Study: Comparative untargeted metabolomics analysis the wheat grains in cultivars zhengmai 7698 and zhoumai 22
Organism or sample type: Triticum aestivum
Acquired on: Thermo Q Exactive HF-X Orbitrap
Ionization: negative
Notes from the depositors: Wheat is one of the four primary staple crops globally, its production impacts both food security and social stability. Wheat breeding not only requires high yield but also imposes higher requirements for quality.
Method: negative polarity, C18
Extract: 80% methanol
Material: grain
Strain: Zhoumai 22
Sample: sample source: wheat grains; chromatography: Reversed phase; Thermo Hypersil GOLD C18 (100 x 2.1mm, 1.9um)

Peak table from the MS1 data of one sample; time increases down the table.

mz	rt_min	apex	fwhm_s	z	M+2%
629.316	5.93	1.9e6	3	-	-
261.186	5.93	1.8e6	2	-	-
351.008	5.94	6.9e6	38	-	-
321.156	5.94	2.2e6	4	-	-
375.276	5.95	5.4e6	12	1	-
265.010	5.95	3.8e6	46	-	-
587.306	5.95	3.7e6	13	-	-
286.977	5.95	2.5e6	4	-	-
227.129	5.95	1.8e6	4	-	-
841.346	5.95	1.7e6	4	-	-
355.020	5.96	9.5e6	28	-	-
339.008	5.96	8.6e6	36	-	-
236.995	5.96	7.5e6	23	-	-
307.001	5.96	7.0e6	50	-	-
216.989	5.96	6.6e6	29	-	-
284.997	5.96	6.2e6	59	-	-
419.266	5.96	5.0e6	17	-	-
605.319	5.96	4.9e6	11	1	-
773.359	5.96	4.9e6	7	1	-
369.036	5.96	4.4e6	25	-	-
463.219	5.96	4.3e6	5	-	-
463.022	5.96	3.8e6	44	-	-
729.369	5.96	3.8e6	8	-	-
413.025	5.96	3.6e6	35	-	-
347.014	5.96	3.5e6	54	-	-
397.030	5.96	3.5e6	37	-	-
445.031	5.96	2.9e6	45	-	-
347.033	5.96	2.4e6	35	-	-
477.038	5.96	2.3e6	42	-	-
427.041	5.96	1.9e6	35	-	-
237.015	5.96	1.9e6	33	-	-
511.023	5.96	1.9e6	17	-	-
483.029	5.96	1.8e6	20	-	-
379.039	5.96	1.7e6	26	-	-
320.982	5.96	1.6e6	17	-	-
505.033	5.96	1.6e6	21	-	-
421.031	5.96	1.5e6	5	-	-
344.981	5.96	1.4e6	13	-	-
245.021	5.96	1.4e6	12	-	-
565.323	5.97	5.5e6	8	1	-
151.112	5.97	4.7e6	4	-	-
771.343	5.97	4.4e6	7	1	-
213.113	5.97	4.3e6	5	-	-
255.006	5.97	3.9e6	44	-	-
292.986	5.97	3.5e6	52	-	-
285.016	5.97	3.0e6	43	-	-
531.281	5.97	3.0e6	25	-	-
495.028	5.97	2.7e6	46	-	-
309.016	5.97	2.7e6	38	-	-
174.998	5.97	2.3e6	7	-	-
351.045	5.97	2.0e6	26	-	-
363.145	5.97	1.8e6	2	-	-
523.022	5.97	1.8e6	59	-	-
839.331	5.97	1.6e6	3	-	-
459.047	5.97	1.5e6	16	-	-
400.988	5.97	1.5e6	17	-	-
383.014	5.98	6.2e6	41	-	-
368.999	5.98	5.9e6	45	-	-
206.988	5.98	4.9e6	16	-	-
431.015	5.98	4.1e6	59	-	-
727.353	5.98	3.9e6	8	-	-
385.030	5.98	3.3e6	33	-	-
267.124	5.98	3.3e6	4	-	-
384.993	5.98	3.1e6	63	-	-
317.023	5.98	3.0e6	42	-	-
387.027	5.99	6.2e6	28	-	-
232.984	5.99	5.2e6	43	-	-
222.999	5.99	5.1e6	44	-	-
336.992	5.99	4.9e6	55	-	-
271.061	5.99	4.4e6	4	-	-
437.182	5.99	3.4e6	8	-	-
441.247	5.99	2.0e6	5	-	-
213.074	5.99	1.9e6	2	-	-
303.218	5.99	1.5e6	4	-	-
291.026	5.99	1.3e6	21	-	-
254.986	6.00	6.6e6	28	-	-
279.006	6.00	6.3e6	40	-	-
252.990	6.00	5.4e6	34	-	-
272.997	6.00	4.9e6	46	-	-
277.010	6.00	3.7e6	39	-	-
249.015	6.00	2.7e6	35	-	-
457.031	6.00	2.4e6	57	-	-
269.022	6.00	2.3e6	38	-	-
251.093	6.00	2.1e6	2	-	-
301.202	6.00	1.8e6	8	-	-
231.160	6.00	1.8e6	6	-	-
411.046	6.00	1.5e6	18	-	-
585.290	6.00	1.4e6	12	-	-
373.011	6.01	9.6e6	37	-	-
415.021	6.01	5.0e6	40	-	-
236.096	6.01	3.6e6	4	-	-
281.176	6.01	2.7e6	3	-	-
413.216	6.01	2.1e6	6	-	-
293.022	6.01	2.0e6	37	-	-
583.311	6.01	1.5e6	3	-	-
324.992	6.02	5.3e6	47	-	-
271.001	6.02	4.6e6	43	-	-
243.006	6.02	3.0e6	41	-	-
731.348	6.02	2.3e6	6	-	-
296.997	6.03	9.7e6	33	-	-
248.995	6.03	7.5e6	26	-	-
659.327	6.03	6.4e6	5	1	-
303.007	6.03	5.3e6	45	-	-
260.996	6.03	5.1e6	29	-	-
294.982	6.03	4.9e6	9	-	-
229.009	6.03	4.7e6	41	-	-
429.037	6.03	3.0e6	34	-	-
271.109	6.03	2.1e6	3	-	-
281.022	6.03	1.9e6	32	-	-
509.044	6.03	1.7e6	18	-	-
555.030	6.03	1.6e6	7	-	-
455.035	6.03	1.6e6	27	-	-
242.986	6.04	7.7e6	25	-	-
262.995	6.04	6.3e6	39	-	-
485.312	6.04	6.3e6	5	-	-
615.337	6.04	6.1e6	5	1	-
269.002	6.04	6.0e6	33	-	-
371.015	6.04	5.8e6	40	-	-
559.313	6.04	4.7e6	13	-	-
263.011	6.04	4.0e6	28	-	-
449.006	6.04	3.5e6	60	-	-
589.324	6.04	3.3e6	6	-	-
657.311	6.04	3.3e6	5	-	-
289.166	6.04	2.9e6	4	-	-
613.321	6.04	2.9e6	5	-	-
727.314	6.04	2.7e6	5	-	-
407.033	6.04	1.6e6	53	-	-
489.037	6.04	1.6e6	52	-	-
326.989	6.05	5.3e6	34	-	-
238.994	6.05	4.6e6	39	-	-
311.013	6.05	3.6e6	51	-	-
329.067	6.05	3.3e6	4	-	-
593.356	6.05	3.2e6	6	-	-
491.015	6.05	2.3e6	67	-	-
301.108	6.05	2.2e6	3	-	-
329.023	6.05	2.2e6	50	-	-
341.110	6.05	2.0e6	23	-	-
286.977	6.05	1.8e6	6	-	-
372.248	6.05	1.6e6	6	-	-
193.050	6.05	1.5e6	2	-	-
519.010	6.05	1.5e6	4	-	-
365.004	6.06	4.3e6	49	-	-
329.101	6.06	4.2e6	4	-	-
399.008	6.06	4.1e6	68	-	-
317.103	6.06	3.9e6	4	-	-
514.285	6.06	3.7e6	5	-	-
401.042	6.06	2.9e6	26	-	-
513.019	6.06	2.8e6	52	-	-
354.983	6.06	2.3e6	51	-	-
325.108	6.06	2.3e6	4	-	-
527.035	6.06	2.0e6	37	-	-
439.232	6.06	1.9e6	8	-	-
359.033	6.06	1.6e6	16	-	-
541.300	6.06	1.4e6	6	-	-
240.990	6.07	5.8e6	42	-	-
267.006	6.07	4.9e6	40	-	-
425.024	6.07	2.5e6	60	-	-
306.982	6.07	2.5e6	48	-	-
417.037	6.07	2.0e6	45	-	-
185.118	6.07	1.9e6	5	-	-
447.261	6.07	1.8e6	9	-	-
325.029	6.07	1.7e6	47	-	-
486.271	6.08	5.5e6	5	-	-
159.102	6.08	2.8e6	3	-	-
755.348	6.08	1.9e6	4	-	-
439.041	6.08	1.3e6	4	-	-
689.376	6.09	8.6e6	7	1	-
733.366	6.09	8.2e6	6	1	27
339.181	6.09	7.7e6	5	1	-
419.033	6.09	4.2e6	33	-	-
299.056	6.09	3.6e6	4	-	-
435.027	6.09	3.4e6	41	-	-
175.112	6.09	2.3e6	4	-	-
383.078	6.09	1.9e6	2	-	-
405.017	6.10	7.8e6	34	-	-
549.329	6.10	7.4e6	6	1	-
401.005	6.10	6.1e6	48	-	-
298.995	6.10	4.9e6	62	-	-
403.021	6.10	4.4e6	43	-	-
269.046	6.10	4.3e6	4	-	-
335.014	6.10	4.2e6	44	-	-
418.996	6.10	4.0e6	51	-	-
339.087	6.10	3.9e6	5	-	-
691.391	6.10	2.6e6	9	-	-
250.142	6.10	2.6e6	2	-	-
296.148	6.10	2.3e6	3	-	-
461.043	6.10	2.0e6	40	-	-
711.358	6.10	1.8e6	5	-	-
273.171	6.10	1.7e6	2	-	-
391.001	6.11	6.5e6	46	-	-
171.102	6.11	5.8e6	5	-	-
481.012	6.11	3.4e6	47	-	-
349.029	6.11	2.2e6	43	-	-
239.090	6.11	2.2e6	2	-	-
543.318	6.11	1.5e6	6	-	-
327.007	6.12	3.8e6	41	-	-
393.190	6.12	3.8e6	11	-	-
649.381	6.12	3.4e6	9	-	-
327.181	6.12	2.3e6	4	-	-
361.130	6.12	1.8e6	3	-	-
